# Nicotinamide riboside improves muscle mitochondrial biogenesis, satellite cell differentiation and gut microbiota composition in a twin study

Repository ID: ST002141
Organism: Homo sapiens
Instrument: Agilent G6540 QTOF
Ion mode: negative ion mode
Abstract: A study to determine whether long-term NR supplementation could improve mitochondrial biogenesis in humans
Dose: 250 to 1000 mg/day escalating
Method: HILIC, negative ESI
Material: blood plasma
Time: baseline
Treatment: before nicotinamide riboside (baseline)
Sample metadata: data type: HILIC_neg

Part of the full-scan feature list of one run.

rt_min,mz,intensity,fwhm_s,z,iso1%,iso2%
3.71,715.004,8.1e2,39,-,-,-
3.72,718.997,1.0e3,6,-,-,-
3.72,795.009,8.8e2,15,-,-,-
3.72,481.001,8.4e2,7,-,-,-
3.72,624.996,8.2e2,7,-,-,-
3.72,364.996,7.8e2,5,-,-,-
3.73,350.991,1.1e3,4,-,-,-
3.73,572.997,1.1e3,22,-,-,-
3.73,372.995,1.0e3,6,-,-,-
3.73,344.984,1.0e3,7,-,-,-
3.73,516.994,9.4e2,10,-,-,-
3.73,613.001,9.3e2,20,-,-,-
3.74,498.995,1.1e3,4,-,-,-
3.74,368.991,1.1e3,15,-,-,-
3.74,414.999,1.1e3,13,-,-,-
3.74,316.993,1.0e3,5,-,-,-
3.74,404.997,1.0e3,19,-,-,-
3.74,384.996,9.3e2,9,-,-,-
3.74,723.001,8.8e2,11,1,49,-
3.74,119.036,8.7e2,39,-,-,-
3.74,730.999,8.0e2,18,-,-,-
3.74,354.988,8.0e2,5,-,-,-
3.74,685.002,7.8e2,13,-,-,-
3.74,357.055,7.8e2,5,-,-,-
3.75,514.994,1.0e3,9,-,-,-
3.75,394.989,9.9e2,7,-,-,-
3.75,388.986,8.9e2,7,-,-,-
3.75,398.997,8.0e2,13,-,-,-
3.75,717.006,7.9e2,12,-,-,-
3.76,318.990,9.6e2,5,-,-,-
3.76,622.999,9.6e2,11,-,-,-
3.76,424.989,9.4e2,19,-,-,-
3.76,625.004,8.7e2,15,-,-,-
3.76,606.995,7.9e2,20,-,-,-
3.76,462.999,7.8e2,6,-,-,-
3.77,320.997,1.2e3,7,-,-,-
3.77,519.000,8.7e2,9,-,-,-
3.77,570.991,8.1e2,12,-,-,-
3.77,259.000,8.0e2,18,-,-,-
3.77,663.006,7.8e2,9,-,-,-
3.78,482.997,1.1e3,52,-,-,-
3.78,583.000,1.0e3,18,-,-,-
3.78,352.985,8.0e2,6,-,-,-
3.79,408.993,1.2e3,30,-,-,-
3.79,504.999,1.0e3,28,-,-,-
3.79,336.991,9.9e2,13,-,-,-
3.79,669.005,9.7e2,15,-,-,-
3.79,242.988,8.0e2,48,-,-,-
3.80,556.996,9.9e2,4,-,-,-
3.80,500.991,9.8e2,4,-,-,-
3.80,713.000,9.0e2,26,-,-,-
3.80,517.001,8.6e2,9,-,-,-
3.80,708.999,8.0e2,21,-,-,-
3.80,801.000,7.8e2,15,-,-,-
3.81,300.994,1.1e3,51,-,-,-
3.81,460.990,8.9e2,15,-,-,-
3.81,773.001,8.5e2,36,-,-,-
3.81,448.997,8.2e2,4,-,-,-
3.82,372.992,1.2e3,4,-,-,-
3.82,639.000,9.3e2,7,-,-,-
3.82,367.000,9.3e2,6,-,-,-
3.82,829.004,8.5e2,29,-,-,-
3.83,665.004,1.0e3,32,-,-,-
3.83,679.001,9.5e2,35,-,-,-
3.83,626.999,9.4e2,21,-,-,-
3.83,354.994,9.4e2,7,-,-,-
3.83,462.993,8.8e2,8,-,-,-
3.84,522.993,9.4e2,5,-,-,-
3.84,566.999,9.4e2,15,-,-,-
3.84,676.995,9.3e2,13,-,-,-
3.84,611.000,8.3e2,9,-,-,-
3.85,318.986,1.1e3,20,-,-,-
3.85,725.002,1.0e3,21,-,-,-
3.85,350.990,1.0e3,7,-,-,-
3.85,454.998,9.5e2,7,-,-,-
3.85,568.992,9.4e2,5,-,-,-
3.85,228.992,9.2e2,38,-,-,-
3.85,487.001,9.1e2,10,-,-,-
3.86,508.989,1.0e3,10,-,-,-
3.86,250.994,9.5e2,7,-,-,-
3.86,865.009,9.2e2,11,-,-,-
3.86,240.992,9.0e2,17,-,-,-
3.86,684.996,8.5e2,6,-,-,-
3.86,412.990,8.2e2,9,-,-,-
3.87,532.996,1.0e3,21,-,-,-
3.87,545.005,9.6e2,4,-,-,-
3.87,562.999,8.8e2,21,-,-,-
3.87,589.005,8.8e2,6,-,-,-
3.88,392.992,1.1e3,34,-,-,-
3.88,436.989,9.5e2,7,-,-,-
3.88,591.001,9.2e2,21,-,-,-
3.88,322.997,9.1e2,11,-,-,-
3.88,352.992,8.3e2,9,-,-,-
3.88,398.992,7.8e2,4,-,-,-
3.89,386.991,1.2e3,51,-,-,-
3.89,605.005,8.9e2,8,-,-,-
3.90,430.995,1.0e3,6,-,-,-
3.90,346.996,8.5e2,13,-,-,-
3.90,360.991,8.5e2,12,-,-,-
3.91,436.999,9.8e2,6,-,-,-
3.91,623.001,9.2e2,9,-,-,-
3.92,456.996,1.2e3,18,-,-,-
3.92,256.986,1.1e3,28,-,-,-
3.92,262.995,1.0e3,22,-,-,-
3.92,384.991,9.5e2,5,-,-,-
3.92,242.992,9.4e2,6,-,-,-
3.92,396.993,9.4e2,6,-,-,-
3.92,907.006,8.8e2,24,-,-,-
3.92,410.991,8.0e2,2,-,-,-
3.92,791.003,8.0e2,17,-,-,-
3.93,406.996,9.9e2,13,-,-,-
3.93,338.994,9.7e2,13,-,-,-
3.93,538.999,8.3e2,21,-,-,-
3.93,838.997,8.0e2,7,-,-,-
3.94,368.985,1.2e3,5,-,-,-
3.94,259.000,1.0e3,27,-,-,-
3.95,482.991,9.8e2,6,-,-,-
3.95,769.003,9.2e2,19,-,-,-
3.95,380.998,8.4e2,10,-,-,-
3.95,689.001,8.4e2,18,-,-,-
3.95,430.987,8.0e2,9,-,-,-
3.96,544.998,1.0e3,6,-,-,-
3.96,438.995,9.9e2,31,-,-,-
3.96,660.999,9.4e2,10,-,-,-
3.96,735.004,9.3e2,5,-,-,-
3.97,464.996,1.0e3,37,-,-,-
3.97,574.996,1.0e3,21,-,-,-
3.97,601.000,1.0e3,35,-,-,-
3.97,506.997,9.3e2,24,-,-,-
3.97,584.993,7.9e2,4,-,-,-
3.98,749.004,7.9e2,23,-,-,-
3.99,490.995,1.1e3,10,-,-,-
3.99,348.995,8.4e2,35,-,-,-
3.99,777.002,8.3e2,36,-,-,-
4.00,614.997,1.1e3,36,-,-,-
4.00,600.991,9.9e2,9,-,-,-
4.00,514.994,9.5e2,10,-,-,-
4.00,330.991,9.2e2,7,-,-,-
4.00,726.997,7.8e2,20,-,-,-
4.01,721.004,1.0e3,13,-,-,-
4.01,454.995,1.0e3,12,-,-,-
4.01,534.997,9.5e2,14,-,-,-
4.01,650.998,9.3e2,18,-,-,-
4.01,494.991,8.5e2,20,-,-,-
4.01,642.998,8.2e2,40,-,-,-
4.02,540.990,1.0e3,7,-,-,-
4.02,230.989,9.8e2,21,-,-,-
4.02,448.992,8.9e2,13,-,-,-
4.02,544.990,8.6e2,9,-,-,-
4.02,429.000,7.9e2,4,-,-,-
4.02,530.991,7.8e2,7,-,-,-
4.03,316.990,1.2e3,16,-,-,-
4.03,555.000,1.1e3,37,-,-,-
4.03,619.006,1.1e3,19,-,-,-
4.03,845.006,8.8e2,14,-,-,-
4.03,693.001,8.6e2,13,-,-,-
4.03,755.004,8.3e2,28,-,-,-
4.03,753.000,8.2e2,24,-,-,-
4.03,328.997,8.0e2,5,-,-,-
4.03,758.995,7.8e2,4,-,-,-
4.04,548.998,1.1e3,29,-,-,-
4.04,362.991,1.1e3,12,-,-,-
4.04,444.992,1.1e3,30,-,-,-
4.04,570.997,1.1e3,23,-,-,-
4.04,406.991,1.0e3,5,-,-,-
4.04,436.996,1.0e3,2,-,-,-
4.04,662.999,1.0e3,51,-,-,-
4.04,558.994,9.9e2,22,-,-,-
4.04,412.995,9.9e2,24,-,-,-
4.04,480.998,9.9e2,20,-,-,-
4.04,561.000,9.6e2,35,-,-,-
4.04,512.992,9.5e2,11,-,-,-
4.04,696.993,9.4e2,6,-,-,-
4.04,644.998,9.4e2,56,-,-,-
4.04,638.995,8.9e2,12,-,-,-
4.04,424.987,8.8e2,8,-,-,-
4.04,320.999,8.7e2,6,-,-,-
4.04,771.004,8.3e2,16,-,-,-
4.04,775.006,7.9e2,21,-,-,-
4.05,590.993,1.0e3,10,-,-,-
4.05,368.987,1.0e3,5,-,-,-
4.05,498.999,9.2e2,10,-,-,-
4.05,366.992,8.9e2,18,-,-,-
4.05,787.005,8.6e2,15,-,-,-
4.05,502.990,8.4e2,7,-,-,-
4.05,683.000,8.4e2,14,-,-,-
4.05,164.072,8.3e2,7,-,-,-
4.06,430.992,9.9e2,7,-,-,-
4.06,608.999,9.9e2,13,-,-,-
4.06,620.994,9.4e2,3,-,-,-
4.06,641.010,8.4e2,5,-,-,-
4.06,592.997,8.3e2,4,-,-,-
4.06,861.010,8.3e2,29,-,-,-
4.06,781.003,8.0e2,17,-,-,-
4.06,464.993,8.0e2,4,-,-,-
4.06,749.006,7.8e2,20,-,-,-
4.07,624.997,9.4e2,12,-,-,-
4.07,569.001,8.3e2,10,-,-,-
4.07,557.002,8.1e2,3,-,-,-
4.07,739.004,8.1e2,25,-,-,-
4.07,723.002,7.8e2,15,-,-,-
4.07,767.009,7.7e2,10,-,-,-
4.08,452.995,1.0e3,9,-,-,-
4.08,718.998,1.0e3,5,-,-,-
4.08,751.003,8.7e2,10,-,-,-
4.08,454.992,8.7e2,6,-,-,-
4.08,794.995,8.3e2,9,-,-,-
4.09,418.994,1.2e3,25,-,-,-
4.09,496.996,1.0e3,21,-,-,-
4.09,528.997,9.9e2,28,-,-,-
4.09,366.996,9.5e2,26,-,-,-
4.09,803.009,9.0e2,10,-,-,-
4.09,446.994,9.0e2,10,-,-,-
4.09,494.995,8.3e2,4,-,-,-
4.09,760.999,8.3e2,6,-,-,-
4.09,323.011,8.1e2,3,-,-,-
4.09,424.994,8.0e2,6,-,-,-
4.10,549.003,9.8e2,4,-,-,-
4.10,488.996,9.5e2,22,-,-,-
4.10,869.003,8.9e2,21,-,-,-
4.11,280.990,1.0e3,6,-,-,-
4.11,298.995,8.8e2,22,-,-,-
4.11,717.002,8.8e2,11,-,-,-
4.11,428.991,8.1e2,4,-,-,-
4.12,324.992,1.2e3,40,-,-,-
4.12,341.001,1.1e3,12,-,-,-
4.12,318.988,1.1e3,10,-,-,-
4.12,506.991,1.1e3,5,-,-,-
4.12,623.000,1.0e3,18,-,-,-
4.12,580.998,9.8e2,30,-,-,-
4.12,520.998,9.5e2,18,-,-,-
4.12,526.992,9.1e2,21,-,-,-
4.12,415.002,9.0e2,4,-,-,-
4.12,832.999,8.9e2,6,-,-,-
4.12,812.999,8.0e2,13,-,-,-
4.12,695.008,8.0e2,4,-,-,-
4.13,314.989,1.1e3,9,-,-,-
4.13,532.996,1.1e3,20,-,-,-
4.13,502.997,1.0e3,23,-,-,-
4.13,566.996,9.9e2,21,-,-,-
4.13,629.002,9.8e2,20,-,-,-
4.13,467.002,9.7e2,9,-,-,-
4.13,711.002,9.6e2,7,-,-,-
4.13,399.000,9.3e2,16,-,-,-
4.13,719.008,9.2e2,9,-,-,-
4.13,633.001,9.0e2,4,-,-,-
4.13,508.998,9.0e2,22,-,-,-
4.13,809.004,8.3e2,13,-,-,-
4.13,342.996,8.2e2,10,-,-,-
4.13,346.992,8.0e2,9,-,-,-
4.14,396.994,1.2e3,9,-,-,-
4.14,400.993,1.2e3,40,-,-,-
4.14,432.997,1.1e3,10,-,-,-
4.14,591.001,9.8e2,4,-,-,-
4.14,597.000,9.6e2,28,-,-,-
4.14,511.002,9.6e2,11,-,-,-
4.14,661.002,9.4e2,28,-,-,-
4.14,534.995,9.2e2,16,-,-,-
4.14,646.998,9.0e2,4,-,-,-
4.14,743.005,9.0e2,26,-,-,-
4.14,336.990,8.5e2,11,-,-,-
4.14,847.006,8.4e2,26,-,-,-
4.15,384.995,1.2e3,9,-,-,-
4.15,517.001,1.1e3,17,-,-,-
4.15,406.995,1.1e3,11,-,-,-
4.15,537.000,1.1e3,35,-,-,-
4.15,540.994,1.0e3,35,-,-,-
4.15,655.000,1.0e3,45,-,-,-
4.15,402.997,9.7e2,24,-,-,-
4.15,637.001,9.4e2,64,1,42,-
4.15,737.004,9.2e2,42,-,-,-
4.15,322.990,9.0e2,15,-,-,-
4.15,761.009,8.9e2,4,-,-,-
4.15,797.007,8.2e2,31,-,-,-
4.15,364.993,8.2e2,7,-,-,-
4.15,443.000,8.2e2,5,-,-,-
4.16,550.996,1.2e3,56,-,-,-
4.16,476.991,1.1e3,23,-,-,-
4.16,346.995,1.0e3,16,-,-,-
4.16,470.996,1.0e3,13,-,-,-
4.16,500.997,9.9e2,44,-,-,-
4.16,514.999,9.7e2,9,-,-,-
4.16,529.001,9.5e2,29,-,-,-
4.16,640.999,9.1e2,16,-,-,-
4.16,859.003,8.8e2,7,-,-,-
4.16,831.004,8.1e2,22,-,-,-
4.16,651.007,8.1e2,4,-,-,-
4.16,130.088,7.9e2,3,-,-,-
4.17,519.003,1.0e3,14,-,-,-
4.17,616.998,9.9e2,50,-,-,-
4.17,805.008,9.9e2,5,-,-,-
4.17,352.991,9.8e2,26,-,-,-
4.17,254.988,8.9e2,13,-,-,-
4.17,436.996,8.9e2,4,-,-,-
4.17,575.003,8.5e2,4,-,-,-
4.17,907.012,8.3e2,9,-,-,-
4.17,262.995,8.3e2,16,-,-,-
4.17,791.006,8.1e2,23,-,-,-
4.17,839.002,7.9e2,9,-,-,-
4.17,741.008,7.8e2,5,-,-,-
4.18,530.999,1.1e3,37,-,-,-
4.18,350.989,1.0e3,6,-,-,-
4.18,430.996,1.0e3,6,-,-,-
4.18,669.005,9.8e2,10,-,-,-
4.18,518.994,9.6e2,24,-,-,-
4.18,284.996,9.3e2,15,-,-,-
4.18,460.992,9.0e2,6,-,-,-
4.18,713.004,9.0e2,26,-,-,-
4.18,657.001,8.7e2,33,-,-,-
4.18,684.997,8.5e2,28,-,-,-
4.18,795.008,8.2e2,6,-,-,-
4.18,821.007,8.0e2,15,-,-,-
4.18,789.004,7.7e2,16,-,-,-
4.19,733.004,1.2e3,17,-,-,-
4.19,572.995,1.2e3,4,-,-,-
4.19,426.991,1.2e3,34,-,-,-
4.19,421.001,1.1e3,8,-,-,-
4.19,630.998,1.0e3,50,-,-,-
4.19,544.996,9.6e2,9,-,-,-
4.19,292.988,9.4e2,17,-,-,-
4.19,694.991,9.2e2,7,-,-,-
4.19,334.991,8.9e2,11,-,-,-
4.19,370.993,8.9e2,17,-,-,-
4.19,506.993,8.9e2,24,-,-,-
4.19,659.004,8.8e2,45,-,-,-
4.19,388.994,8.8e2,17,-,-,-
4.19,716.996,8.5e2,2,-,-,-
4.19,738.992,8.4e2,8,-,-,-
4.19,690.999,8.3e2,7,-,-,-
4.19,729.003,8.1e2,13,-,-,-
4.20,422.999,1.2e3,17,-,-,-
4.20,563.002,1.1e3,14,-,-,-
4.20,599.003,1.1e3,20,-,-,-
4.20,579.005,1.1e3,13,-,-,-
4.20,436.993,1.0e3,18,-,-,-
4.20,652.998,9.8e2,34,-,-,-
4.20,494.988,9.7e2,7,-,-,-
4.20,605.000,9.7e2,9,-,-,-
4.20,548.998,9.3e2,5,-,-,-
4.20,624.999,8.6e2,25,-,-,-
4.20,689.000,7.7e2,33,-,-,-
4.21,486.997,1.2e3,25,-,-,-
4.21,230.989,1.1e3,6,-,-,-
4.21,577.000,1.1e3,23,-,-,-
4.21,627.005,1.0e3,12,-,-,-
4.21,280.986,1.0e3,20,-,-,-
4.21,613.000,9.7e2,31,-,-,-
4.21,372.999,9.0e2,15,-,-,-
4.21,410.994,8.9e2,20,-,-,-
4.21,524.997,8.8e2,29,-,-,-
4.21,448.997,8.4e2,16,-,-,-
4.21,527.001,8.3e2,14,-,-,-
4.21,665.003,8.1e2,26,-,-,-
4.22,672.998,1.1e3,29,-,-,-
4.22,499.005,1.1e3,18,-,-,-
4.22,332.998,9.8e2,37,-,-,-
4.22,562.993,9.6e2,6,-,-,-
4.22,679.001,9.2e2,29,-,-,-
4.22,590.996,9.1e2,18,-,-,-
4.22,763.006,8.8e2,20,-,-,-
4.22,889.009,8.2e2,13,-,-,-
4.23,368.991,1.2e3,18,-,-,-
4.23,699.000,1.1e3,74,-,-,-
4.23,452.999,1.1e3,14,-,-,-
4.23,617.005,9.8e2,10,-,-,-
4.23,396.999,9.8e2,10,-,-,-
4.23,568.998,9.1e2,10,-,-,-
4.23,583.000,9.0e2,21,-,-,-
4.23,386.997,8.1e2,8,-,-,-
4.24,650.998,1.0e3,13,-,-,-
4.24,744.996,9.7e2,20,-,-,-
4.24,456.993,9.3e2,6,-,-,-
4.24,312.991,8.5e2,22,-,-,-
4.26,554.997,9.1e2,4,-,-,-
4.26,370.991,8.1e2,4,-,-,-
4.27,314.992,1.2e3,23,-,-,-
4.27,584.998,1.2e3,21,-,-,-
4.27,564.992,8.5e2,6,-,-,-
4.27,720.988,8.1e2,4,-,-,-
4.27,747.002,7.9e2,24,-,-,-
4.29,334.990,1.1e3,4,-,-,-
4.29,414.996,8.8e2,12,-,-,-
4.29,759.002,8.4e2,14,-,-,-
4.30,250.995,1.1e3,10,-,-,-
4.30,626.999,9.9e2,13,-,-,-
4.30,296.997,9.7e2,25,-,-,-
4.30,634.996,9.6e2,13,-,-,-
4.30,340.994,8.9e2,7,-,-,-
4.31,426.993,1.0e3,13,-,-,-
4.31,504.998,1.0e3,10,-,-,-
4.31,667.000,9.7e2,28,-,-,-
4.31,432.997,9.3e2,11,-,-,-
4.31,587.004,8.7e2,12,-,-,-
4.31,677.002,8.5e2,4,-,-,-
4.31,420.995,8.4e2,11,-,-,-
4.31,360.989,8.3e2,8,-,-,-
4.32,701.006,9.6e2,21,-,-,-
4.33,462.995,1.1e3,33,-,-,-
4.33,370.998,9.5e2,11,-,-,-
4.33,646.997,7.8e2,6,-,-,-
